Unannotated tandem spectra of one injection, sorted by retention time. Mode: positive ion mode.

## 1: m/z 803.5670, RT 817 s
strong (>30%): 803.5707
weak (<5%): 64.9763 117.0936 175.1315 175.1448 231.2092 233.1772 291.2079 314.2729 379.2862 385.2980 407.3008 455.3537 459.3450 467.7120 503.3787 519.2839 526.3884 528.1488 555.3343 560.5255 565.4835 575.4805 596.2653 633.5288 741.4692 767.6444 797.8508

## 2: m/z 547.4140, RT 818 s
strong (>30%): 547.4122
medium (5-30%): 95.0846 120.9956 133.0963 160.1207 198.1784 232.1718 236.1958 239.2079 280.0985 376.0671 386.3702 405.4251 441.4525 504.3206 511.4391

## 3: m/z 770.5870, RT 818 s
strong (>30%): 233.1822 502.3222 589.4053 735.3000 753.6489
medium (5-30%): 145.1008 220.1520 272.2704 282.2582 292.1182 313.2749 441.3344 442.2608 453.3273 455.3837 456.3461 463.7875 469.3047 481.3013 483.3576 497.3003 565.4700 597.5924 617.4814 646.0276 653.5853 699.4885 707.5419

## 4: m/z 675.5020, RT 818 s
strong (>30%): 95.0886 115.0752 149.1405 195.1051 221.0834 279.2350 282.0526 336.2335 339.1850 377.2770 410.3678 553.3033 555.4451 561.3716 576.4989 591.3659
medium (5-30%): 134.0856 183.0704 278.0796 335.2157 375.2952 485.4742 545.4681 579.5187 634.5136

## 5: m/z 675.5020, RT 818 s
strong (>30%): 121.1062 123.1128 191.1073 196.0795 196.1674 223.1721 315.2756 325.2690 335.2343 355.0778 356.2719 395.2512 457.3679 503.4000 528.3039 539.4035 557.2767 605.5546 611.5745 621.3876 631.4821 631.5051 658.5982

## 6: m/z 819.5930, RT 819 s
strong (>30%): 819.5908
weak (<5%): 64.9781 158.1051 191.1156 206.8873 222.1384 264.1825 391.3724 443.2749 454.7870 520.3319 525.3281 581.4189 618.3373 631.4922 647.5297 651.1757 651.3622 659.5901 691.4526 703.4718 721.6673 756.7024 802.6025

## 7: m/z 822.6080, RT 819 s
strong (>30%): 822.6111
medium (5-30%): 100.1124 115.0823 131.1013 137.1300 175.1529 181.1270 182.1214 227.1377 232.1266 259.2079 357.3207 405.2249 463.4063 532.5167 564.4691 581.4582 647.2841 666.4236 760.6824 778.6622 804.6367 805.7054
weak (<5%): 219.1720 267.2667 321.2469 796.5277

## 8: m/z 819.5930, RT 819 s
strong (>30%): 819.5942
weak (<5%): 101.0956 125.1428 186.1246 191.1838 222.1314 227.0899 231.1651 233.1786 243.1575 268.2047 273.1893 277.2166 280.1846 285.1374 369.3705 409.2878 434.4112 441.2683 447.3023 619.3419 629.4911 631.4614 661.4473 681.5537 694.4670 757.7272 802.5955

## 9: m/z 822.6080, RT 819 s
strong (>30%): 822.6041
medium (5-30%): 127.1585 177.1178 345.2477 349.2910 402.3040 465.3346 507.2816 508.3292 509.3474 547.4272 637.3972 685.5995 741.6736 752.5427
weak (<5%): 81.0722 83.0335 311.3258 389.3066 804.6481 804.9341

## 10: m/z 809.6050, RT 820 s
strong (>30%): 117.1006 145.1000 152.1223 176.0951 226.2289 244.1224 259.2082 273.0414 417.3176 495.3366 523.4199 523.4354 537.7449 605.4908 673.4241 756.7632 773.5757 777.5975 809.6166

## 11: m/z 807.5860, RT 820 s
strong (>30%): 807.5878
medium (5-30%): 266.2180 483.3767 570.4010 603.5858 634.5255
weak (<5%): 101.0584 157.0995 181.0836 186.1251 208.1764 208.1850 229.1969 281.1815 300.2722 326.2733 385.2715 524.3384 535.3594 552.3842 583.9485 599.4894 603.4767 669.6334 685.7131 744.4554 767.5414 789.6785

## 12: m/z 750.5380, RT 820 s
strong (>30%): 120.0896 123.1136 125.1354 159.1336 171.1017 263.2370 328.2028 367.2039 373.3570 413.2751 421.3249 461.3040 493.3802 515.3235 540.2784 549.3183 573.0519 579.3398 589.4803 601.4397 646.1654 669.6022 705.4980 713.5713 732.6456

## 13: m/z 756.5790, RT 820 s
strong (>30%): 439.3248 456.2693 756.5742
medium (5-30%): 186.1213 267.0906 347.2161 370.3224 447.2816 465.3940 467.3796 469.3603 470.3502 525.3519 538.4364 553.4453 573.3583 587.4822 597.5430 625.4930 678.4871 722.5228

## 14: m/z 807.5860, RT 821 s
strong (>30%): 483.3688 807.5802
medium (5-30%): 121.1037 208.1749 246.2525 249.1840 326.2678 446.4380 507.3101 511.4014 521.3773 552.4078 571.8846 578.4709 620.5187 650.4564 653.4622 659.5248 672.5403 674.8293 685.2724 686.2688 706.6063 706.6361 724.4018 727.6259 733.9867 789.5771

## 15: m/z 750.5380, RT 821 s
strong (>30%): 97.1086 110.1081 117.0870 121.0992 195.1764 278.2505 297.2059 388.2599 410.9577 416.4674 445.3638 494.2948 511.4033 521.3023 546.1689 571.2158 576.4264 589.3530 615.4749 624.5060 665.4646 681.4636 687.6202 696.6686 697.7356 710.4413 733.6801

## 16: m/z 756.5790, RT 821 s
strong (>30%): 156.1073 239.2314 339.3062 356.0694 402.3177 441.3152 443.3399 449.2900 455.3572 479.4581 494.4964 496.3871 502.3875 528.4473 557.5054 565.4807 642.8138 666.4312 682.5628 721.6636 739.6522 756.5878
medium (5-30%): 373.1578 433.3363 455.3822 503.3095 537.4666 565.5049

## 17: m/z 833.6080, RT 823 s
strong (>30%): 222.1460 281.0573 342.0264 355.0749 629.4912
medium (5-30%): 155.1150 170.1173 266.9893 356.0705 357.0786 381.3611 415.0306 418.3525 445.2886 467.3756 485.3314 486.1388 499.3167 540.5666 559.4490 564.4642 579.1535 590.4500 665.4309 779.6166 788.5134 789.5720 791.6241

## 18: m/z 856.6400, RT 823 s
strong (>30%): 856.6497
medium (5-30%): 283.1815 409.1270 492.3125 510.4250 651.5115 669.4960 687.5048 786.6269 821.5795
weak (<5%): 117.0848 125.0616 167.0783 227.1287 237.1093 242.1552 261.2292 316.2647 351.1089 383.2321 442.2944 503.3326 584.3812 590.4880 602.5167 644.2272 777.7324

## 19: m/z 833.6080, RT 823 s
strong (>30%): 138.0965 171.1487 215.1429 217.1939 221.0964 222.0823 281.0443 283.0470 309.2006 355.0678 357.0672 403.2471 429.0993 431.0929 432.0807 448.7706 482.3510 520.4222 536.4306 564.4616 577.4481 590.4541 629.4441 788.5873 789.4177 795.5358 807.6086 829.3501

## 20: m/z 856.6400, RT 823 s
strong (>30%): 856.6473
medium (5-30%): 207.0720 227.1363 467.3915 838.7169
weak (<5%): 89.0623 211.2405 231.1577 232.1718 297.8277 408.3845 411.1898 470.3211 495.3697 503.3219 512.3710 523.4073 550.4000 581.4222 599.4261 615.7773 710.5082 715.5175 725.5877 810.9948 820.6141 838.6294 842.6711

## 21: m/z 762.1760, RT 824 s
strong (>30%): 281.0572 355.0703 489.0585
medium (5-30%): 221.0910 223.0666 223.0731 224.0797 281.0438 355.0926 371.1033 371.1200 400.9932 401.9862 415.0319 432.0903 445.1189 475.0020 490.0671 491.3402 506.0769 535.9790 563.0768 564.0911 579.1129 711.1230 712.1265 727.1387 728.1338

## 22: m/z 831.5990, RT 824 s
strong (>30%): 831.6083
medium (5-30%): 119.9584
weak (<5%): 100.1119 177.1719 221.0888 281.0511 281.0663 295.1171 299.7272 324.1800 325.2350 346.0826 355.0676 355.0849 369.1283 429.0765 429.0963 435.3090 445.1278 473.4142 531.4319 543.3528 577.1279 581.4926 591.3682 776.4132 814.5864 814.6337

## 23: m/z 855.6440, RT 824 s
strong (>30%): 855.6440
medium (5-30%): 173.1210 230.1537 482.3230 755.2897 799.7384
weak (<5%): 99.0777 197.1379 215.1484 219.1346 234.1776 241.1332 284.1417 453.3063 491.3367 509.3591 524.4156 554.3722 575.3462 698.5618 757.5655 775.6005 785.5215 792.6299 793.6125 819.6423 835.5790 839.6223

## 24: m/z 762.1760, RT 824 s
strong (>30%): 355.0701 489.0606
medium (5-30%): 147.0688 221.0788 221.0906 223.0674 297.0807 326.9742 356.0736 371.1033 400.9875 415.0370 416.0357 416.0510 489.0403 489.0865 490.0468 490.0641 505.0802 506.1123 564.0763 579.1089 623.0547 711.1198 712.1204 727.1650 744.5837 762.1824

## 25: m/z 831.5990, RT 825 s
strong (>30%): 831.5978
medium (5-30%): 281.0574 355.0723
weak (<5%): 151.0819 221.0844 282.0607 291.1817 291.2294 295.1152 342.0251 395.2168 415.0410 479.3327 497.4049 503.1099 530.3270 534.3801 543.4597 561.3751 577.4873 588.3391 611.4163 612.5400 614.4344 618.6910 683.0673 750.6025 769.5261

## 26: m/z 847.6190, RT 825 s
strong (>30%): 847.6262
weak (<5%): 115.0763 156.1017 177.1203 177.1378 204.1512 239.1290 261.2522 268.1593 282.1328 313.2056 335.2343 378.1702 393.2295 445.1186 517.3231 529.3835 574.3375 591.4396 605.5107 611.9640 661.4965 697.4426 741.5164 748.4973 762.6780 812.6093

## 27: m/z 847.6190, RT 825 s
strong (>30%): 847.6257
medium (5-30%): 398.3219
weak (<5%): 173.1199 175.1348 181.0870 189.1289 197.1515 213.1128 215.1439 224.1605 252.1999 277.1989 535.4478 546.3082 645.3864 688.5290 702.0051 717.5029 720.8302 723.6584 740.6003 777.8677 788.5245 829.7454 830.4688 845.9894

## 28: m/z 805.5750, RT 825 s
strong (>30%): 805.5851
weak (<5%): 211.1722 235.1583 235.2050 244.1651 249.2350 257.1715 311.1844 335.2230 383.1298 433.1207 463.3988 491.3379 503.2728 508.4482 509.3121 519.3830 627.4437 631.4903 655.5632 680.8645 717.4862 724.9356 725.6023 746.9632 760.6395 791.5422 792.0200

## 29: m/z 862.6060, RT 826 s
strong (>30%): 809.4281 862.6007
medium (5-30%): 114.1345 327.2415 423.3029 449.2733 468.4901 565.4711 588.4182 637.5905 675.4698 726.4150 780.9235 781.4513 782.7065 798.7482 835.5785

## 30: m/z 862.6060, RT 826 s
strong (>30%): 100.1104 175.1306 198.1332 217.1623 224.1383 295.1941 295.2479 366.2360 396.7495 562.4274 564.4283 676.5363 736.9742 786.5239 804.4890 813.9604 847.1410

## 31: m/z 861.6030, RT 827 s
strong (>30%): 861.5944
medium (5-30%): 140.0657 261.2155 270.1307 279.2419 375.0890 443.3773 469.3480 540.4320 545.3245 564.0829 569.3729 627.3933 639.9521 680.4897 725.5905 726.1557 740.9576 781.9589 807.7712 826.6391 833.5826

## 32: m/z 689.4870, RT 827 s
strong (>30%): 100.1137 109.1039 127.1061 134.0855 139.1093 195.1289 195.1342 283.2621 319.1278 321.3178 335.1309 359.3108 369.3824 416.2599 477.0092 495.2639 500.5015 518.3875 609.4947 659.4650 662.4121 687.6561

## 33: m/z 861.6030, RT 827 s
strong (>30%): 861.5936
medium (5-30%): 401.1766 465.8774 539.2865 547.3387 610.4635 620.3739 681.0385 689.4977 735.5326 739.9620 782.6835 787.5702 798.3235 809.6542 840.0090 843.5937 844.6204 847.5257

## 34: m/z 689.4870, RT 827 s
strong (>30%): 195.1352 285.1235 297.2526 367.3495 376.2982 389.3746 392.3186 405.2137 496.4448 567.4799 605.4800 627.4796 650.1213 659.4091 662.4091 673.5593

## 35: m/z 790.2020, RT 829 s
strong (>30%): 87.0456 129.0583 233.1579 253.8836 329.2464 355.0748 371.0961 372.1039 414.3406 431.0853 445.1968 483.2260 485.3900 507.1019 523.9532 528.3932 591.4227 592.5131 597.9468 599.4557 601.4347 616.5122 631.6046 654.1237 670.5120 686.4626 711.1119 754.5775

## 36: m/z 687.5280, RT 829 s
strong (>30%): 105.0766 108.0630 127.1545 133.0838 218.1554 221.1591 337.9819 345.2510 376.4360 387.2968 391.2845 423.9532 460.2960 503.3203 601.2933 602.5273 629.1600 660.3359

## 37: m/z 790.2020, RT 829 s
strong (>30%): 82.0688 100.0790 115.0733 157.0902 185.0719 223.0901 297.0980 302.2024 335.2955 373.1130 415.0269 415.0691 417.4142 427.8361 489.0602 521.3406 565.0811 580.2992 621.4465 634.3951 683.6013 701.3905 706.9342 714.1168 729.1392 753.4807 790.2113

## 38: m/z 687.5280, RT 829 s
strong (>30%): 687.5197
medium (5-30%): 157.0870 177.1128 259.1579 279.2363 293.1852 295.0582 333.2744 345.2444 393.3404 460.2851 533.4517 534.4312 555.5309 565.1887 607.5215 671.5410 674.5167

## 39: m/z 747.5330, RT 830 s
strong (>30%): 747.5397
weak (<5%): 123.1219 125.1377 133.0853 168.0340 206.1116 235.2154 265.1846 297.2812 321.2530 327.2656 348.3161 461.1811 483.3262 540.7958 549.4084 559.4399 628.5442 692.3944 704.6260 711.7239 729.6221 729.7363

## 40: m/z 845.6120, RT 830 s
strong (>30%): 845.6133
weak (<5%): 109.1085 119.0908 193.0881 227.1302 233.1756 247.2214 251.2672 263.1771 275.2050 282.2420 455.2349 464.3469 524.3998 533.3771 547.3657 556.4037 575.3979 610.3857 640.4864 713.5599 783.5521 787.6180 803.5201 805.4614 828.5773 828.5986 830.8273

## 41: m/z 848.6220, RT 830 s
strong (>30%): 848.6180
medium (5-30%): 251.1653 769.6149
weak (<5%): 83.0845 118.0942 211.0977 213.1131 233.1773 267.0227 341.3065 369.3720 411.3113 471.4251 481.3460 517.5524 550.3881 555.4702 571.9077 617.4642 663.3799 738.5139 772.0873 784.4724 785.5719 786.5689 812.6320 815.5344 822.5356

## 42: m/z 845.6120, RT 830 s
strong (>30%): 845.6145
weak (<5%): 207.1422 216.8990 221.0225 257.1784 272.0248 397.7676 490.3119 498.3689 527.7685 556.4044 622.0367 627.4780 633.5657 666.5049 683.4722 732.0005 757.5427 758.5871 827.8536 828.5807

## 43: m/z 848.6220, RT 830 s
strong (>30%): 848.6216
medium (5-30%): 196.1481 211.1077 446.2829 471.2916 481.2765 582.4977 594.9709 706.4734 767.6864 786.5583 814.5720
weak (<5%): 199.1104 313.2576 399.2229 433.1225 504.4453 517.5136 573.4873 578.4440 615.1743 693.4472 707.4603 713.6937 720.6381 813.3538 813.7079 833.9833

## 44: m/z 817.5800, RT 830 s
strong (>30%): 817.5833
weak (<5%): 207.0664 252.1993 279.1558 291.2154 297.0833 327.1052 400.9841 485.3022 517.3331 524.0626 612.4630 697.5643 733.6120 736.9719 790.9648 803.1107 803.4760

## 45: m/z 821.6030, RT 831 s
strong (>30%): 821.6079
weak (<5%): 239.1471 253.2829 325.2285 519.3195 525.4109 538.3428 543.4804 553.4609 565.3614 566.4145 566.4977 591.4489 593.4741 607.5095 608.9829 615.5389 630.6284 670.5907 674.4535 704.5392 745.7013 758.5453 759.5018 804.6728

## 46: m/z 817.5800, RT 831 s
strong (>30%): 817.5810
weak (<5%): 211.1592 233.1750 238.1638 241.1864 243.1230 254.2200 307.2011 309.2871 314.2839 323.2204 328.9697 491.3264 520.3832 550.6916 591.2671 593.5308 606.8239 615.4941 615.5792 658.7881 671.4708 696.9989 754.5689 755.2232 755.5997 772.7155 776.9763

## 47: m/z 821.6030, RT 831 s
strong (>30%): 821.6114
medium (5-30%): 564.5288 722.3253
weak (<5%): 215.1859 239.2408 263.1661 266.2252 291.2085 308.2562 319.2538 322.2819 354.3021 357.2097 366.2309 413.3223 442.3319 547.2924 547.4034 551.4703 584.4216 612.4168 617.5145 634.5496 640.0845 705.6331 735.5410 780.9863 785.5790

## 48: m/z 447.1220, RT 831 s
strong (>30%): 149.0225 150.0254 207.0381
medium (5-30%): 71.0887 73.0459 109.1014 121.0274 147.0663 149.0617 167.1119 207.0184 208.0299 208.0538 223.0587 269.0159 298.1802 325.9863 325.9962 326.9980 341.0205 342.0352 343.0121 343.0297 344.0170 345.0145
weak (<5%): 147.0593 341.0357 377.2065

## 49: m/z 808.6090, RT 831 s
strong (>30%): 808.6210
medium (5-30%): 101.1150 138.0871 141.0842 293.2528 325.2337 378.3279 395.3796 489.2979 497.3804 521.4257 524.3486 524.3718 525.3532 539.4265 542.3979 592.5069 609.3844 621.5456 658.4747 687.0657 690.5369 701.5720 709.5295 709.6046 727.6635 765.4781 791.8383

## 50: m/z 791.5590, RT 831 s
strong (>30%): 791.5660
medium (5-30%): 177.1637 223.1361 283.2379 431.3683 489.3315 505.3698 619.4728 673.5750
weak (<5%): 113.1119 223.1262 238.1759 259.2443 337.2365 409.3223 467.3453 519.4316 531.2659 550.4489 580.3660 591.4992 615.5086 729.5815 777.4226

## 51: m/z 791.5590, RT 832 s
strong (>30%): 229.1431 257.0920 338.7085 341.1767 353.2316 389.2931 494.2581 498.3790 503.3291 532.4315 546.4718 655.5737 661.6606 714.4037 732.5212 755.6514

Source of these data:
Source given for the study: cover crops
Preparation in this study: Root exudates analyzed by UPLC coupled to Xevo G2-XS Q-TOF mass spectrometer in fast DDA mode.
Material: root exudate
Data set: CoverCrop RootExudates LCMS/MS DDA
Repository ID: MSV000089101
